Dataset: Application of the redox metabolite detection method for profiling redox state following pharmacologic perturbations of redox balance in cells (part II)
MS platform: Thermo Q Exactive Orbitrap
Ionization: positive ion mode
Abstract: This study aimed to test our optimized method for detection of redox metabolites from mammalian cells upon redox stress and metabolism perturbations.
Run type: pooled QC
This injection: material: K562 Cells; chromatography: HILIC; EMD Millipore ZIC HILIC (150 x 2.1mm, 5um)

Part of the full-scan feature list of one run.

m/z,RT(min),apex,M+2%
275.038,10.13,1.5e5,-
850.106,10.13,1.4e5,-
214.098,10.13,9.6e4,-
537.165,10.13,9.6e4,-
610.182,10.13,9.3e4,-
405.009,10.16,8.8e5,-
423.130,10.16,8.3e5,-
616.043,10.16,6.3e5,-
422.035,10.16,6.1e5,-
656.096,10.16,5.9e5,-
257.041,10.16,3.8e5,-
405.067,10.16,3.6e5,-
757.086,10.16,3.0e5,-
625.114,10.16,2.9e5,-
290.020,10.16,2.8e5,-
313.143,10.16,2.6e5,-
456.148,10.16,2.5e5,-
296.063,10.16,2.0e5,-
105.104,10.16,1.7e5,-
126.055,10.16,1.6e5,-
202.107,10.16,1.5e5,-
291.016,10.16,1.5e5,-
136.021,10.16,1.4e5,-
115.069,10.16,1.4e5,-
192.032,10.16,1.3e5,-
455.075,10.16,1.2e5,-
786.599,10.16,9.3e4,-
104.135,10.16,7.8e4,-
324.058,10.20,9.9e5,-
144.065,10.20,7.1e5,-
205.082,10.20,5.0e5,-
166.071,10.20,4.9e5,-
841.104,10.20,4.6e5,-
415.121,10.20,4.5e5,-
168.065,10.20,4.4e5,-
760.583,10.20,3.3e5,-
112.050,10.20,2.9e5,-
274.092,10.20,2.2e5,-
826.187,10.20,2.0e5,-
292.102,10.20,1.9e5,-
175.082,10.20,1.7e5,-
468.077,10.20,1.4e5,-
263.049,10.20,1.2e5,-
863.085,10.20,1.2e5,-
127.039,10.20,8.7e4,-
213.094,10.20,7.2e4,-
100.039,10.20,6.8e4,-
239.031,10.23,5.7e5,-
360.149,10.23,4.2e5,-
171.005,10.23,2.7e5,-
791.152,10.23,2.4e5,-
339.344,10.23,1.7e5,-
176.066,10.23,1.0e5,-
184.138,10.27,2.2e5,-
404.022,10.27,1.8e5,-
646.037,10.27,9.7e4,-
251.185,10.27,6.7e4,-
471.089,10.27,5.9e4,-
630.070,10.31,1.0e6,-
260.052,10.31,3.5e5,-
868.136,10.31,2.7e5,-
191.066,10.31,2.2e5,-
262.038,10.31,1.9e5,-
212.091,10.31,1.4e5,-
266.108,10.31,1.3e5,-
132.121,10.31,1.3e5,-
115.095,10.31,1.2e5,-
342.139,10.31,9.7e4,-
192.987,10.31,9.3e4,-
391.283,10.31,8.4e4,-
158.081,10.31,7.2e4,-
340.027,10.31,7.1e4,-
300.201,10.31,4.8e4,-
652.052,10.34,2.5e5,-
226.180,10.34,2.1e5,-
265.096,10.34,1.2e5,-
258.662,10.34,9.7e4,-
268.110,10.34,9.0e4,-
203.183,10.34,8.6e4,-
325.143,10.34,8.4e4,-
129.066,10.34,7.4e4,-
318.129,10.34,6.7e4,-
532.187,10.34,6.2e4,-
528.053,10.34,6.2e4,-
171.100,10.34,5.9e4,-
409.183,10.34,5.3e4,-
111.055,10.34,4.8e4,-
231.097,10.38,1.1e6,-
255.064,10.38,5.6e5,-
184.082,10.38,4.0e5,-
420.331,10.38,3.7e5,-
365.105,10.38,2.4e5,-
450.018,10.38,1.4e5,-
184.140,10.38,1.0e5,-
401.139,10.38,9.3e4,-
283.122,10.38,8.3e4,-
277.046,10.38,7.7e4,-
177.113,10.38,5.2e4,-
263.013,10.41,6.0e5,-
165.088,10.41,4.0e5,-
158.165,10.41,3.8e5,-
234.077,10.41,3.5e5,-
349.054,10.41,3.3e5,-
231.026,10.41,2.4e5,-
492.008,10.41,2.3e5,-
123.040,10.41,1.9e5,-
255.008,10.41,1.7e5,-
730.237,10.41,1.2e5,-
297.084,10.41,1.0e5,-
265.099,10.41,1.0e5,-
204.134,10.41,1.0e5,-
513.977,10.41,9.2e4,-
349.135,10.41,8.3e4,-
148.080,10.41,8.2e4,-
464.043,10.41,7.8e4,-
355.068,10.41,7.6e4,-
265.125,10.41,7.4e4,-
228.037,10.41,5.9e4,-
145.051,10.41,5.6e4,-
222.029,10.41,5.2e4,-
250.188,10.41,5.1e4,-
157.080,10.45,6.5e5,-
129.138,10.45,4.6e5,-
232.140,10.45,3.8e5,-
235.092,10.45,3.5e5,-
187.071,10.45,2.2e5,-
112.112,10.45,1.3e5,-
293.084,10.45,1.3e5,-
72.081,10.45,1.2e5,-
318.202,10.45,1.2e5,-
175.119,10.45,1.2e5,-
137.046,10.45,1.1e5,-
157.074,10.45,1.1e5,-
274.990,10.45,9.6e4,-
156.987,10.45,9.6e4,-
261.119,10.45,9.6e4,-
436.073,10.45,9.4e4,-
347.166,10.45,9.3e4,-
151.096,10.45,9.2e4,-
174.998,10.45,8.7e4,-
236.998,10.45,8.1e4,-
261.155,10.45,7.4e4,-
371.035,10.45,7.3e4,-
172.152,10.45,7.3e4,-
268.102,10.49,1.9e5,-
241.048,10.49,1.7e5,-
233.042,10.49,1.0e5,-
139.050,10.49,1.0e5,-
431.384,10.49,8.2e4,-
139.098,10.49,7.7e4,-
257.153,10.49,7.3e4,-
476.198,10.49,5.6e4,-
128.070,10.49,5.5e4,-
142.026,10.52,2.6e5,-
231.011,10.52,2.1e5,-
276.155,10.52,2.0e5,-
233.026,10.52,1.8e5,-
164.008,10.52,1.1e5,-
464.373,10.52,8.3e4,-
285.200,10.52,6.9e4,-
227.175,10.52,5.9e4,-
160.043,10.52,5.7e4,-
291.639,10.52,5.6e4,-
300.201,10.52,5.2e4,-
169.133,10.52,5.0e4,-
253.008,10.56,4.7e5,-
262.103,10.56,4.4e5,-
253.102,10.56,1.2e5,-
287.052,10.56,1.2e5,-
380.857,10.56,1.1e5,-
237.107,10.56,9.2e4,-
372.065,10.56,7.2e4,-
178.122,10.56,6.3e4,-
786.598,10.56,5.7e4,-
100.039,10.56,5.3e4,-
198.112,10.56,5.2e4,-
338.076,10.60,5.3e5,-
221.077,10.60,4.5e5,-
184.066,10.60,4.2e5,-
192.050,10.60,2.7e5,-
276.084,10.60,2.2e5,-
243.097,10.60,2.0e5,-
97.028,10.60,1.8e5,-
230.042,10.60,1.6e5,-
213.015,10.60,1.6e5,-
184.085,10.60,1.4e5,-
203.006,10.60,1.2e5,-
218.984,10.60,1.1e5,-
332.884,10.60,1.0e5,-
293.097,10.60,1.0e5,-
254.087,10.60,9.7e4,-
314.074,10.60,8.1e4,-
204.050,10.60,7.8e4,-
304.248,10.60,7.3e4,-
448.363,10.60,6.8e4,-
150.112,10.60,6.4e4,-
136.931,10.60,6.3e4,-
150.027,10.60,6.1e4,-
210.196,10.60,5.4e4,-
193.143,10.60,4.9e4,-
438.378,10.60,4.6e4,-
138.055,10.63,6.1e5,-
338.341,10.63,5.5e5,-
460.824,10.63,4.3e5,-
414.884,10.63,4.2e5,-
190.107,10.63,4.0e5,-
176.961,10.63,3.7e5,-
144.065,10.63,3.3e5,-
336.893,10.63,3.2e5,-
261.108,10.63,2.4e5,-
212.032,10.63,2.3e5,-
436.865,10.63,2.2e5,-
240.924,10.63,2.1e5,-
145.049,10.63,2.1e5,-
262.906,10.63,2.1e5,-
168.065,10.63,1.7e5,-
256.927,10.63,1.6e5,-
146.980,10.63,1.5e5,-
252.997,10.63,1.4e5,-
528.838,10.63,1.2e5,-
177.958,10.63,1.1e5,-
241.154,10.63,1.1e5,-
504.963,10.63,9.8e4,-
275.934,10.63,7.9e4,-
129.066,10.63,7.6e4,-
602.942,10.63,7.6e4,-
187.079,10.63,7.4e4,-
290.123,10.63,6.5e4,-
220.133,10.63,6.5e4,-
74.060,10.63,6.5e4,-
120.055,10.63,6.1e4,-
580.782,10.63,5.9e4,-
238.180,10.63,5.4e4,-
438.842,10.67,1.1e6,-
142.948,10.67,6.0e5,-
430.861,10.67,5.5e5,-
500.023,10.67,4.0e5,-
482.996,10.67,3.4e5,-
218.124,10.67,3.4e5,-
306.094,10.67,3.3e5,-
144.982,10.67,3.1e5,-
475.095,10.67,3.1e5,-
209.059,10.67,3.0e5,-
288.084,10.67,2.1e5,-
174.039,10.67,2.0e5,-
433.886,10.67,1.6e5,-
658.740,10.67,1.5e5,-
382.959,10.67,1.2e5,-
402.977,10.67,1.1e5,-
482.806,10.67,1.0e5,-
700.918,10.67,9.2e4,-
305.000,10.67,9.2e4,-
357.933,10.67,8.6e4,-
338.901,10.67,8.4e4,-
376.970,10.67,7.8e4,-
502.918,10.67,7.5e4,-
400.900,10.67,7.3e4,-
494.937,10.67,6.7e4,-
166.086,10.67,6.2e4,-
172.133,10.67,5.0e4,-
245.056,10.70,1.0e6,-
357.055,10.70,3.6e5,-
196.961,10.70,2.3e5,-
271.041,10.70,2.3e5,-
638.926,10.70,2.1e5,-
267.038,10.70,1.5e5,-
278.994,10.70,1.3e5,-
120.966,10.70,9.8e4,-
278.063,10.70,9.3e4,-
219.097,10.70,8.7e4,-
265.008,10.70,5.6e4,-
98.984,10.74,1.1e6,-
248.087,10.74,8.5e5,-
109.028,10.74,4.0e5,-
134.027,10.74,2.0e5,-
192.987,10.74,1.9e5,-
207.005,10.74,1.4e5,-
667.121,10.74,8.9e4,-
160.043,10.74,8.3e4,-
250.055,10.74,5.5e4,-
181.071,10.78,7.3e5,-
184.048,10.78,6.9e5,-
184.066,10.78,4.2e5,-
171.005,10.78,3.8e5,-
132.065,10.78,2.8e5,-
240.026,10.78,1.8e5,-
233.113,10.78,1.4e5,-
260.052,10.78,1.2e5,-
208.045,10.78,8.3e4,-
141.018,10.78,8.1e4,-
298.992,10.78,7.2e4,-
177.113,10.78,5.8e4,-
529.986,10.81,1.1e6,-
244.079,10.81,9.3e5,-
261.036,10.81,7.7e5,-
741.902,10.81,4.9e5,-
120.065,10.81,4.7e5,-
389.131,10.81,3.7e5,-
730.069,10.81,3.2e5,-
247.047,10.81,2.6e5,-
210.061,10.81,2.5e5,-
225.016,10.81,2.3e5,-
313.029,10.81,2.3e5,-
133.061,10.81,2.2e5,-
368.063,10.81,1.9e5,-
226.128,10.81,1.9e5,-
747.907,10.81,1.7e5,-
839.878,10.81,1.7e5,-
240.142,10.81,1.3e5,-
226.055,10.81,1.2e5,-
184.007,10.81,1.2e5,-
180.086,10.81,1.1e5,-
150.055,10.81,1.1e5,-
790.005,10.81,1.1e5,-
414.970,10.81,9.7e4,-
295.149,10.81,8.9e4,-
190.034,10.81,8.7e4,-
304.161,10.81,7.8e4,-
184.088,10.81,7.1e4,-
447.067,10.85,8.8e5,-
360.139,10.85,6.5e5,-
324.058,10.85,5.1e5,-
260.044,10.85,2.6e5,-
768.030,10.85,2.0e5,-
219.005,10.85,1.9e5,-
212.084,10.85,1.8e5,-
277.055,10.85,1.7e5,-
398.168,10.85,1.7e5,-
854.120,10.85,1.7e5,-
237.015,10.85,1.6e5,-
127.039,10.85,1.5e5,-
86.060,10.85,1.4e5,-
112.050,10.85,1.0e5,-
244.066,10.85,9.7e4,-
329.074,10.85,9.4e4,-
100.076,10.85,9.1e4,-
308.090,10.85,8.2e4,-
823.986,10.85,8.1e4,-
131.162,10.85,8.1e4,-
301.070,10.85,8.0e4,-
215.094,10.85,7.5e4,-
248.031,10.85,7.4e4,-
316.994,10.85,6.7e4,-
525.029,10.85,6.4e4,-
576.409,10.85,5.3e4,-
710.034,10.88,9.8e5,16
137.065,10.88,3.4e5,-
396.091,10.88,2.4e5,-
170.058,10.88,2.3e5,-
553.060,10.88,2.0e5,-
172.116,10.88,1.8e5,-
726.011,10.88,1.8e5,-
194.117,10.88,1.7e5,-
772.485,10.88,1.7e5,-
137.059,10.88,1.4e5,-
322.112,10.88,1.4e5,-
719.088,10.88,1.3e5,-
119.035,10.88,1.2e5,-
560.924,10.88,1.1e5,-
250.093,10.88,1.1e5,-
786.598,10.88,9.5e4,-
291.047,10.88,9.4e4,-
808.010,10.88,9.3e4,-
798.039,10.88,6.6e4,-
294.081,10.88,5.3e4,-
260.087,10.88,5.2e4,-
397.164,10.92,1.0e6,-
627.948,10.92,9.6e5,21
545.949,10.92,5.4e5,-
546.999,10.92,3.5e5,-
586.975,10.92,2.2e5,-
336.104,10.92,1.8e5,-
346.124,10.92,1.5e5,-
290.123,10.92,1.1e5,-
213.094,10.92,9.8e4,-
410.025,10.92,9.1e4,-
551.951,10.92,8.9e4,-
409.183,10.92,7.8e4,-
163.075,10.92,7.8e4,-
126.999,10.92,6.7e4,-
205.082,10.96,3.9e5,-
184.082,10.96,3.1e5,-
794.058,10.96,2.6e5,-
97.991,10.96,2.4e5,-
643.925,10.96,2.4e5,-
113.107,10.96,1.1e5,-
567.969,10.96,1.1e5,-
281.099,10.96,8.7e4,-
203.006,10.96,7.7e4,-
187.071,10.96,6.1e4,-
359.084,10.99,1.2e5,-
421.335,10.99,1.0e5,-
139.018,10.99,6.6e4,-
198.127,10.99,6.5e4,-
247.093,10.99,6.4e4,-
399.250,10.99,5.1e4,-
309.045,11.03,1.8e5,-
186.016,11.03,6.5e4,-
691.066,11.03,5.5e4,-
298.114,11.06,2.8e5,-
